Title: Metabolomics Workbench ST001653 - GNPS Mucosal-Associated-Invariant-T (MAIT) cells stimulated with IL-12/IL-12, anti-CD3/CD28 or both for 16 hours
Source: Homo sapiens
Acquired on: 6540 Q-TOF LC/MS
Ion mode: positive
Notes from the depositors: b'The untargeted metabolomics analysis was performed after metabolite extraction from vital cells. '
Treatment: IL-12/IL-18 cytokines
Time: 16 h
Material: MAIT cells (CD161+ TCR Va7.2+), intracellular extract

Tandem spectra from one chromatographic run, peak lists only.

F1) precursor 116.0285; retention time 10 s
(71.9281,23)
(71.9365,11)
(72.0795,31)
(72.9371,100)
(74.9995,17)
(92.9690,5)

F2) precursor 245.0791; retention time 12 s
(88.0768,85)
(88.1059,7)
(102.0898,85)
(141.9684,36)
(147.0729,100)
(147.1361,3)
(149.9038,55)
(149.9281,14)
(199.2339,7)
(213.8312,25)
(215.8614,51)

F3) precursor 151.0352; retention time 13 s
(66.0181,100)
(66.0604,4)
(68.0233,38)
(68.0518,3)
(68.9334,10)
(68.9809,70)
(69.0166,1)
(69.0492,2)
(70.0639,4)
(83.9506,19)
(104.9600,16)
(105.9617,29)
(107.9578,26)

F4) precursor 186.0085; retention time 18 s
(84.9585,8)
(85.9456,8)
(96.9606,100)
(97.0097,2)
(97.0511,3)
(97.9592,16)
(100.9312,8)
(100.9573,59)
(101.0014,3)
(101.1064,3)
(101.9395,17)
(113.9612,14)
(122.9670,2)
(127.9725,5)
(128.1427,13)
(140.9314,14)
(140.9628,1)
(182.1877,2)

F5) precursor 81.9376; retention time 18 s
(65.9648,100)

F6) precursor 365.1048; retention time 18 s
(225.2796,3)
(248.8273,71)
(248.8689,9)
(248.8947,4)
(249.2477,6)
(257.9299,31)
(269.8358,63)
(278.3036,40)
(278.3483,4)
(292.6980,3)
(294.8366,11)
(296.0820,4)
(307.8201,30)
(333.8523,5)
(336.3324,100)
(336.3692,11)

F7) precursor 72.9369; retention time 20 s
(60.9857,100)
(72.9358,49)

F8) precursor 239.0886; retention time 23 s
(72.9366,38)
(84.9581,100)
(84.9988,3)
(111.0504,4)
(113.9616,8)
(130.0275,53)
(135.8986,9)
(167.8598,56)
(167.9113,2)
(168.9042,57)
(168.9454,2)
(181.9281,42)
(181.9758,3)
(191.7770,6)
(192.8882,27)
(199.1456,6)
(205.9142,8)
(218.8177,25)

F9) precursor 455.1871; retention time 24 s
(81.9688,35)
(124.0633,9)
(194.9218,52)
(194.9967,3)
(233.1220,12)
(233.2388,5)
(273.8556,100)
(273.9281,8)
(288.8220,17)
(329.8006,17)
(332.7640,6)
(347.9392,12)
(359.8146,28)
(360.8608,23)
(379.7812,13)
(379.8123,7)
(395.7130,42)
(397.8081,44)
(398.2215,11)
(402.8308,47)
(411.7972,23)
(411.8247,6)
(455.1822,80)

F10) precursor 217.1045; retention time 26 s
(72.0811,58)
(72.1024,6)
(84.9589,33)
(96.9602,95)
(96.9947,4)
(111.0431,33)
(113.9066,33)
(118.9213,56)
(128.9454,9)
(136.9315,100)
(137.1396,12)
(152.9481,8)
(197.8677,11)
(198.9347,26)
(209.9228,5)

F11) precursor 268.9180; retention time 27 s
(82.9794,81)
(83.0192,4)
(84.0435,59)
(84.0775,2)
(155.8901,40)
(167.8664,16)
(182.0273,13)
(186.1490,32)
(186.1659,10)
(192.9351,43)
(227.8789,3)
(232.9428,63)
(232.9871,4)
(233.0104,7)
(238.8877,42)
(238.9237,7)
(251.2952,12)
(252.9050,70)
(252.9856,2)
(253.0133,14)
(255.1435,100)

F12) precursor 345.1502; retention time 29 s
(92.9013,51)
(113.8685,32)
(136.0617,100)
(146.0190,58)
(187.1068,45)
(204.8295,72)
(224.8343,50)
(224.9176,2)
(233.8847,71)
(233.9320,6)
(237.0538,31)
(237.0870,4)
(237.1176,3)
(241.1429,12)
(250.0893,34)
(264.8329,30)
(264.8594,38)
(267.8521,19)
(269.8328,20)
(287.9290,52)
(299.8006,32)
(299.8610,57)
(299.9100,3)
(310.8815,36)
(311.8805,76)
(311.9582,4)
(345.1500,49)

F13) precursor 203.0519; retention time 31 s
(79.0831,10)
(85.0643,46)
(96.9606,100)
(97.0029,3)
(102.0895,51)
(102.1238,3)
(103.0939,42)
(103.1310,3)
(106.8958,3)
(130.1697,11)
(132.9017,56)
(132.9350,7)
(132.9791,2)
(138.9633,19)
(138.9837,4)
(155.9717,24)

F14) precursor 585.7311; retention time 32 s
(84.9591,86)
(125.8986,7)
(132.9911,21)
(252.9445,18)
(392.2591,18)
(457.2847,7)
(457.7214,7)
(507.3339,4)
(509.5322,10)
(512.3090,100)
(512.3805,8)
(513.6221,8)
(518.1530,40)
(521.7104,69)
(524.5618,13)

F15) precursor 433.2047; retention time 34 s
(111.0423,48)
(124.1468,10)
(155.0672,24)
(160.0225,17)
(217.1038,82)
(217.1699,7)
(248.0745,27)
(292.9276,14)
(301.0540,7)
(301.0777,3)
(316.9779,20)
(317.0224,3)
(323.8168,89)
(323.9152,4)
(354.2506,55)
(373.8269,30)
(373.8686,5)
(379.8480,100)
(379.9328,3)
(416.7751,9)

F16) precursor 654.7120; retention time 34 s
(225.9577,100)
(225.9907,17)
(456.0343,39)
(463.3506,36)
(556.7614,24)
(560.3396,20)
(590.6966,37)
(593.1970,44)
(593.2578,5)
(638.6748,14)

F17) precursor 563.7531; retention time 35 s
(322.3085,8)
(330.9215,7)
(379.2972,3)
(414.8740,36)
(414.9518,4)
(481.7585,40)
(481.8197,3)
(495.1607,100)
(495.2514,7)
(495.2787,2)
(498.1766,72)
(498.2767,2)
(498.3000,2)
(500.6871,5)
(506.3984,29)
(510.7177,72)
(510.8219,5)
(514.9333,12)
(529.9290,4)
(530.7782,14)
(531.0988,3)

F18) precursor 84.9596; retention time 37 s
(77.8553,4)
(82.9394,12)
(84.9597,100)

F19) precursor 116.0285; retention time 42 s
(60.9861,99)
(61.0033,18)
(61.9898,76)
(69.9743,100)
(70.0173,8)
(72.9386,21)
(72.9854,33)
(75.0016,65)
(75.0297,7)

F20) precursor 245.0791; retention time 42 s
(84.9608,100)
(108.9593,41)
(113.9096,54)
(113.9544,3)
(115.0864,19)
(128.0237,10)
(140.9100,6)
(155.8953,23)
(168.8452,5)
(168.8618,3)
(174.1012,11)
(188.9057,43)
(190.0679,57)
(190.1258,3)
(198.9256,29)
(207.8762,9)
(208.2014,14)
(227.8770,23)

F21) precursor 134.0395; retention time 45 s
(60.9867,80)
(61.0223,4)
(65.0593,7)
(67.9325,26)
(71.0680,26)
(75.0018,100)
(75.0356,6)
(75.0769,20)
(75.8909,9)
(77.9798,3)
(80.9091,2)
(86.0156,35)
(86.0477,1)
(92.0242,21)
(92.0523,2)
(92.0649,1)
(92.8996,26)
(92.9412,2)
(104.9551,17)
(119.0334,15)
(119.0733,1)

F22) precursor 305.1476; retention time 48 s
(119.1157,18)
(131.0085,21)
(145.1740,10)
(147.0235,20)
(175.0521,7)
(183.0422,27)
(184.0520,6)
(184.2166,4)
(185.7911,5)
(186.0426,24)
(186.1625,3)
(187.0539,22)
(187.0761,18)
(204.8364,20)
(228.0976,43)
(228.1512,3)
(228.8286,3)
(229.0033,5)
(231.1063,23)
(242.1213,6)
(257.1244,14)
(259.1401,100)
(260.1443,40)
(260.1871,2)
(261.1358,36)
(262.7385,3)
(272.3219,6)
(284.8464,10)

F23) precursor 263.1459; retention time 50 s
(60.0557,36)
(68.0460,6)
(81.0525,24)
(102.0648,46)
(109.0267,22)
(110.0981,57)
(111.8683,30)
(126.0567,13)
(126.9285,63)
(126.9780,5)
(144.0669,44)
(152.0480,7)
(174.0768,23)
(189.0413,19)
(196.8571,42)
(204.0947,82)
(204.1500,6)
(221.1223,52)
(221.1732,4)
(222.1183,53)
(222.1729,4)
(232.0825,43)
(234.0992,92)
(246.1172,100)
(257.0795,36)
(257.1149,6)
(259.0967,22)
(263.1430,56)

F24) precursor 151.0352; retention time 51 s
(66.0189,47)
(66.0737,2)
(66.9459,2)
(67.0234,9)
(68.0154,10)
(68.9818,100)
(69.0310,1)
(69.9839,30)
(70.9795,23)
(84.9354,4)
(91.9495,7)
(110.0096,6)
(111.0088,2)
(112.9195,2)

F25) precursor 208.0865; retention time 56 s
(98.0982,36)
(177.0394,100)
(177.0998,6)
(191.0453,5)

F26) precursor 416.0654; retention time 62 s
(104.1078,100)
(109.0830,5)
(121.0216,6)
(221.0159,65)
(221.0832,1)
(266.9577,8)
(275.0328,19)
(275.0847,3)
(280.0893,37)
(281.1020,14)
(281.1448,2)
(284.8819,2)
(348.0647,13)
(349.3870,2)
(349.8419,5)

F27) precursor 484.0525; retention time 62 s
(80.9459,26)
(104.1065,100)
(111.0614,45)
(111.1065,3)
(198.9641,13)
(199.0666,14)
(266.7923,6)
(280.0929,54)
(280.1568,2)
(280.1861,2)
(280.2151,5)
(281.1272,3)
(284.1833,3)
(334.9480,62)
(335.0289,3)
(348.4124,5)
(372.7416,33)
(372.7987,4)

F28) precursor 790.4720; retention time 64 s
(80.9468,54)
(80.9804,5)
(82.9444,100)
(82.9963,4)
(83.0186,2)
(240.8015,5)
(277.2774,23)
(306.9721,7)
(374.7306,17)
(430.6829,24)
(431.4881,11)
(490.6518,36)
(509.4441,6)
(537.2581,8)
(548.6078,32)
(551.3843,6)
(560.6304,42)
(560.7165,2)
(606.5569,6)
(608.5720,6)
(635.8980,4)
(666.5187,10)
(673.7216,8)
(674.5536,20)
(676.5463,37)
(708.4996,5)
(743.5966,8)
(785.7983,8)

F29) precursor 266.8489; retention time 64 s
(80.9455,100)
(80.9809,4)
(83.0091,14)
(87.2923,28)
(96.4803,15)
(120.7526,20)
(206.4697,16)

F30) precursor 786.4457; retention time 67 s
(80.9507,100)
(80.9960,4)
(316.7735,32)
(318.0168,21)
(358.2080,15)
(360.8136,7)
(378.7281,7)
(393.1985,9)
(448.7453,21)
(449.2528,5)
(497.8023,9)
(552.6139,31)
(580.1318,10)
(605.7090,19)
(668.5168,67)
(668.5663,14)
(668.6204,8)
(670.5113,22)
(672.5645,17)
(690.5953,4)
(697.9039,26)
(728.4885,7)
(729.1711,5)
(729.5188,22)
(786.4342,26)

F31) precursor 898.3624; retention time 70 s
(81.0804,26)
(82.9463,75)
(223.9396,26)
(284.9228,9)
(359.8693,5)
(475.0425,8)
(529.2163,6)
(541.0468,13)
(550.7849,6)
(604.5911,10)
(606.9586,6)
(608.5559,6)
(662.5250,8)
(664.5108,100)
(666.5259,32)
(709.6780,9)
(755.2550,11)
(778.4310,25)
(781.0654,8)
(781.2797,11)
(782.4413,70)
(784.4333,46)
(784.5218,8)
(785.1843,36)
(785.2241,10)
(792.9828,14)
(840.3823,8)
(890.7461,15)

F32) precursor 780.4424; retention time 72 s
(80.9476,85)
(140.9019,9)
(196.8634,44)
(200.8584,17)
(256.8171,79)
(273.1283,9)
(372.7340,16)
(428.6990,18)
(430.7014,35)
(430.8923,10)
(432.6936,32)
(490.6548,29)
(491.0516,12)
(546.6139,41)
(548.6082,95)
(548.6656,8)
(549.0641,12)
(550.6048,47)
(606.5640,52)
(608.8397,11)
(662.5242,45)
(664.5255,100)
(666.5206,72)
(722.4757,24)
(724.4750,24)
(726.4734,21)
(778.4308,21)
(780.4374,32)

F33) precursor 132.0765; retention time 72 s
(90.0529,100)

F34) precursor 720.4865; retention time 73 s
(80.9466,15)
(103.0502,15)
(254.8241,37)
(256.8184,22)
(370.7350,32)
(370.8280,5)
(371.1945,11)
(372.7352,33)
(428.6649,20)
(428.6943,40)
(428.7519,5)
(429.2515,18)
(430.6960,24)
(430.9885,4)
(451.1768,6)
(488.6550,100)
(488.9082,14)
(491.4766,11)
(491.8248,4)
(544.6185,18)
(546.6082,21)
(546.9805,8)
(547.4017,8)
(547.4261,4)
(548.6077,11)
(565.3977,4)
(604.5606,33)
(606.5637,9)

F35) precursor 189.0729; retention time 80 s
(70.0649,100)
(71.0472,40)
(71.0720,4)
(99.0411,22)
(118.0871,36)

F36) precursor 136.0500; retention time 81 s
(80.9465,100)
(119.1378,9)
(121.0357,41)

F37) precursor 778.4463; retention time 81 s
(80.9461,26)
(82.9431,24)
(196.8624,17)
(254.8221,56)
(254.9981,9)
(312.7818,24)
(314.7779,21)
(370.7408,14)
(374.7243,24)
(428.6949,46)
(430.6893,22)
(432.6964,23)
(488.6510,67)
(540.1743,9)
(544.6126,13)
(545.8232,8)
(546.6120,80)
(548.6090,100)
(550.0005,13)
(604.5708,13)
(606.5649,17)
(607.7655,9)
(662.4837,42)
(662.5294,57)
(662.9072,8)
(663.0723,9)
(664.5192,28)
(778.4370,34)

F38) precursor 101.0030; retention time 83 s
(60.0806,100)
(60.1153,3)
(60.1576,1)
(60.5201,5)

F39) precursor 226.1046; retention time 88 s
(70.0638,100)
(86.7232,45)
(86.7446,7)
(126.2541,11)
(165.1254,46)
(169.0954,79)
(172.5596,3)

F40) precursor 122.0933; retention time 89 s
(78.0343,100)
(122.0958,85)

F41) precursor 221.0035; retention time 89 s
(71.1530,30)
(79.2323,12)
(88.9944,100)
(89.0226,4)
(105.3366,36)
(114.3335,4)
(126.3127,5)
(149.0201,82)
(162.3074,30)
(170.5818,8)

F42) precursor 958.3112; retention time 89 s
(80.9468,100)
(82.9427,19)
(260.8169,17)
(560.5770,5)
(564.0533,9)
(608.5632,9)
(625.7430,9)
(647.0770,5)
(666.5188,18)
(669.0105,8)
(669.9524,7)
(777.7829,7)
(780.4385,17)
(781.0885,12)
(781.7048,9)
(782.4356,41)
(782.9207,6)
(784.4393,94)
(784.8079,5)
(784.9988,9)
(785.0187,4)
(785.3802,4)
(785.7160,8)
(786.4312,26)
(787.0580,9)
(793.0803,12)
(839.9884,7)
(944.9370,7)

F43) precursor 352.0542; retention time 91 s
(120.0018,22)
(128.0564,6)
(145.0341,10)
(145.8707,3)
(173.0222,10)
(173.0571,1)
(189.1032,3)
(205.9838,10)
(223.0101,100)
(224.0169,9)
(225.8495,2)
(227.0383,14)
(241.9801,6)
(251.0618,6)
(277.0211,2)
(307.0297,13)
(335.0313,18)
(335.2784,7)
(335.6778,4)
(352.0533,67)

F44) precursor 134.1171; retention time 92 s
(78.0417,100)
(78.0611,15)
(81.8979,19)
(85.9541,23)
(134.1144,78)

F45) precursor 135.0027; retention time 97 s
(91.2461,23)
(92.0246,100)
(92.0599,5)
(119.0347,12)

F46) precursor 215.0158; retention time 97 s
(60.0790,43)
(70.0654,60)
(72.0789,100)
(141.8573,14)

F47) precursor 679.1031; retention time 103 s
(143.0191,1)
(254.8199,8)
(331.3018,3)
(331.8339,2)
(372.4530,4)
(406.0130,3)
(406.0422,1)
(421.2760,4)
(442.9413,3)
(445.8310,2)
(446.6829,1)
(446.8473,1)
(448.6630,4)
(550.0629,4)
(551.6972,2)
(567.6419,2)
(585.1625,2)
(679.1022,100)

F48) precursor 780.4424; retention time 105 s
(82.9455,27)
(98.9149,26)
(196.8639,24)
(200.8541,41)
(254.8234,100)
(256.8147,54)
(259.7895,12)
(375.0361,35)
(428.6991,38)
(429.1963,12)
(432.6917,38)
(434.3154,19)
(434.4383,17)
(488.6529,44)
(546.6105,82)
(547.6801,19)
(548.6072,17)
(604.5601,43)
(606.5665,36)
(608.5588,26)
(662.5305,19)
(664.5212,80)
(666.5260,22)
(723.0622,35)
(724.0644,19)
(724.4735,18)
(754.5189,12)
(780.4370,28)

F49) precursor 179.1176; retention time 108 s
(67.0536,2)
(76.0205,20)
(91.0537,94)
(95.0505,62)
(95.0920,6)
(95.1243,2)
(119.0478,83)
(119.1032,3)
(123.0435,100)
(134.0949,13)
(135.1026,62)
(135.1504,2)
(162.9653,48)
(163.0203,2)
(163.1490,2)
(165.0528,21)
(165.1638,1)

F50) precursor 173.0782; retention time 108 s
(60.0554,35)
(70.0013,4)
(70.0647,100)
(70.0966,4)
(71.0481,12)
(71.0635,3)
(90.9018,26)
(109.0440,2)
(120.0789,3)

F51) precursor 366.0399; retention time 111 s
(68.0488,20)
(74.0624,6)
(80.9489,42)
(80.9762,4)
(80.9929,2)
(103.0112,15)
(132.9877,82)
(133.0513,3)
(133.9892,21)
(146.0149,41)
(156.8737,4)
(174.9949,14)
(175.0083,6)
(175.2167,15)
(190.9895,26)
(192.0225,79)
(244.0190,100)
(244.0842,5)
(250.8047,12)
(262.0295,16)
(262.3171,3)
(264.1092,30)
(264.1513,4)
(291.0637,16)
(305.0436,34)
(334.2201,13)
(356.7675,5)
(359.1159,12)
